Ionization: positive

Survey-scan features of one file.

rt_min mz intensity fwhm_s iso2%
0.68 343.018 4.2e4 3 -
0.76 202.177 4.4e5 5 1
0.81 113.033 7.6e4 6 -
0.83 329.027 1.8e5 6 -
0.84 267.056 4.0e5 5 -
0.86 136.073 7.4e5 4 -
0.86 165.052 4.5e5 4 -
0.86 182.078 3.8e5 4 1
0.86 123.042 2.7e5 4 -
0.86 119.046 2.6e5 4 -
0.86 147.041 1.9e5 4 1
0.86 95.047 6.7e4 4 -
0.86 91.052 7.6e4 4 -
0.86 266.030 4.3e4 4 -
0.99 86.094 6.2e4 3 -
1.00 132.100 1.2e5 3 -
1.00 216.053 9.2e4 3 -
1.00 432.236 6.1e4 3 3
1.00 301.143 5.0e4 3 -
1.02 84.959 1.0e6 1 -
1.02 344.879 2.0e5 2 -
1.02 215.921 4.1e4 1 -
1.04 196.167 6.6e4 60 -
1.47 307.042 9.9e4 8 -
1.47 137.044 5.0e5 6 -
1.47 559.150 1.0e5 4 3
1.48 291.070 3.0e5 7 -
1.52 84.959 9.9e5 1 -
1.52 344.879 1.9e5 1 -
1.52 238.886 1.1e5 1 -
1.52 232.929 1.0e5 2 -
1.53 214.088 7.0e4 87 -
1.73 143.996 1.3e5 51 -
1.77 188.066 4.2e4 3 -
1.86 125.986 1.4e5 52 -
1.90 120.083 3.2e6 3 -
1.90 103.055 9.0e5 2 -
1.90 166.086 6.0e5 3 1
1.90 118.066 1.1e5 2 -
1.90 95.050 1.0e5 2 -
1.90 369.112 9.0e4 2 -
1.90 250.038 8.2e4 3 -
1.90 120.336 7.5e4 2 -
1.90 149.060 5.1e4 3 -
1.90 102.047 5.0e4 2 -
1.90 91.054 4.1e4 2 -
1.92 550.119 7.5e4 2 -
1.92 439.598 5.0e4 2 -
1.92 589.138 1.5e5 2 3
1.93 573.147 1.6e5 2 3
1.93 152.058 1.2e5 2 -
1.93 112.050 8.7e4 2 -
1.93 306.052 8.2e4 2 -
1.93 462.100 7.3e4 2 -
1.93 320.098 3.6e5 2 -
1.93 336.072 5.9e4 2 7
1.93 617.203 4.9e4 2 -
1.97 342.165 3.4e5 2 2
1.97 488.235 6.4e4 2 -
1.97 574.128 6.6e4 2 -
2.02 214.919 1.0e6 1 -
2.02 84.959 9.5e5 1 -
2.02 186.924 2.1e5 2 -
2.02 344.879 1.9e5 2 -
2.02 232.929 1.1e5 1 -
2.02 279.095 6.1e4 2 -
2.04 407.688 5.4e4 2 -
2.05 280.119 4.2e4 3 -
2.06 143.998 7.5e4 23 -
2.09 427.141 4.9e5 2 4
2.09 405.162 1.1e5 2 5
2.09 417.716 7.5e4 2 -
2.09 361.168 4.3e4 2 -
2.10 172.073 9.1e5 2 -
2.10 128.047 2.1e5 2 -
2.11 220.117 7.2e4 2 -
2.11 217.104 1.3e5 2 -
2.12 230.141 8.5e4 2 -
2.14 384.116 2.4e5 2 2
2.15 247.128 6.3e4 2 -
2.17 279.082 4.1e4 2 -
2.17 297.091 6.0e4 2 -
2.22 417.244 1.3e5 2 -
2.22 482.762 6.8e4 2 -
2.23 365.213 1.1e5 2 -
2.24 302.195 8.3e4 2 -
2.29 261.130 6.5e4 3 -
2.30 345.154 5.7e4 1 -
2.33 188.073 3.0e6 2 1
2.33 146.060 7.6e5 2 -
2.33 144.081 4.4e5 2 -
2.33 118.066 4.2e5 2 -
2.33 170.060 1.6e5 2 -
2.33 205.097 1.3e5 2 -
2.33 159.092 1.0e5 2 -
2.33 143.074 9.4e4 2 -
2.33 117.058 8.6e4 2 -
2.33 188.319 8.0e4 2 -
2.33 227.078 5.4e4 2 -
2.33 142.065 4.7e4 2 -
2.34 115.055 8.0e4 2 -
2.34 132.081 7.5e4 2 -
2.37 734.300 5.2e4 2 10
2.37 386.630 4.9e4 2 -
2.40 692.043 6.7e4 2 -
2.40 143.997 5.8e4 39 -
2.44 305.158 6.0e4 2 -
2.46 501.747 7.2e4 2 -
2.50 520.243 4.4e4 3 -
2.52 214.919 1.1e6 1 -
2.52 84.959 9.3e5 1 -
2.52 186.924 2.1e5 2 -
2.52 344.879 1.8e5 2 -
2.52 232.929 1.0e5 1 -
2.52 298.044 6.6e4 2 -
2.52 213.985 4.9e4 2 -
2.56 349.184 6.0e4 2 -
2.60 456.233 1.2e5 2 -
2.60 292.122 4.4e4 2 -
2.61 545.292 1.8e5 2 -
2.61 316.212 8.6e4 2 -
2.67 667.092 5.8e4 2 -
2.69 543.616 6.6e4 2 -
2.69 617.361 1.1e5 2 5
2.73 524.611 1.4e5 2 -
2.74 414.158 7.4e4 2 -
2.74 789.359 4.9e4 2 9
2.78 248.223 7.8e4 2 -
2.78 672.831 6.0e4 3 -
2.81 314.067 4.7e4 2 -
2.87 393.200 1.4e5 2 -
2.87 523.937 7.1e4 3 -
2.88 393.452 1.2e5 2 -
2.88 520.803 8.3e4 2 -
2.88 523.931 6.6e4 2 -
2.92 592.640 4.5e4 2 -
3.00 558.289 1.5e5 2 -
3.00 385.178 5.1e4 2 -
3.02 214.919 1.1e6 1 -
3.02 84.959 9.1e5 1 -
3.02 344.878 1.9e5 1 -
3.02 232.929 1.0e5 1 -
3.02 279.094 5.5e4 1 -
3.02 298.042 5.0e4 1 -
3.06 258.719 4.5e4 3 -
3.07 515.419 8.7e4 2 -
3.08 258.212 1.2e5 2 -
3.12 470.761 1.7e5 2 -
3.17 182.191 5.0e5 2 1
3.23 633.341 9.5e4 2 -
3.23 791.672 8.5e4 2 -
3.23 633.540 8.5e4 2 -
3.23 791.171 5.3e4 2 -
3.23 633.135 5.0e4 2 -
3.24 791.421 1.0e5 2 -
3.24 633.742 5.4e4 2 -
3.30 732.388 4.6e4 2 -
3.30 732.642 4.2e4 2 -
3.52 214.919 9.9e5 1 -
3.52 84.959 9.1e5 1 -
3.52 186.924 1.9e5 2 -
3.52 344.879 1.8e5 2 -
3.52 298.044 4.7e4 2 -
3.54 171.150 1.1e5 2 -
3.54 218.212 9.3e4 2 -
3.55 712.052 4.1e4 1 -
3.62 233.080 1.2e5 2 -
3.64 97.992 4.4e4 244 -
3.76 764.083 5.2e4 2 -
3.78 761.914 5.9e4 2 -
3.78 914.091 5.6e4 2 -
3.78 914.297 4.8e4 2 -
3.78 761.744 4.5e4 2 -
3.78 167.086 1.6e5 2 -
4.01 214.919 9.3e5 1 -
4.01 84.959 9.0e5 1 -
4.01 344.879 1.7e5 1 -
4.01 232.929 8.4e4 1 -
4.01 298.044 4.2e4 2 -
4.07 479.208 1.2e5 2 31
4.07 554.246 4.6e4 3 8
4.07 462.267 4.5e4 3 10
4.27 246.244 1.3e5 3 -
4.28 435.167 1.9e5 3 48
4.28 187.127 1.8e5 3 4
4.32 261.110 4.6e4 3 -
4.38 337.252 5.4e4 2 -
4.38 412.285 9.2e5 2 -
4.38 430.298 6.4e5 2 -
4.38 252.636 3.0e5 2 -
4.38 504.266 2.8e5 2 4
4.38 488.294 2.7e5 2 5
4.38 485.292 5.0e4 2 -
4.38 412.493 4.4e4 2 -
4.38 448.306 4.1e4 2 8
4.39 414.299 2.6e5 2 3
4.40 261.110 7.6e4 3 -
4.41 463.214 9.1e4 2 30
4.48 464.284 8.9e4 3 7
4.48 538.253 6.0e4 3 7
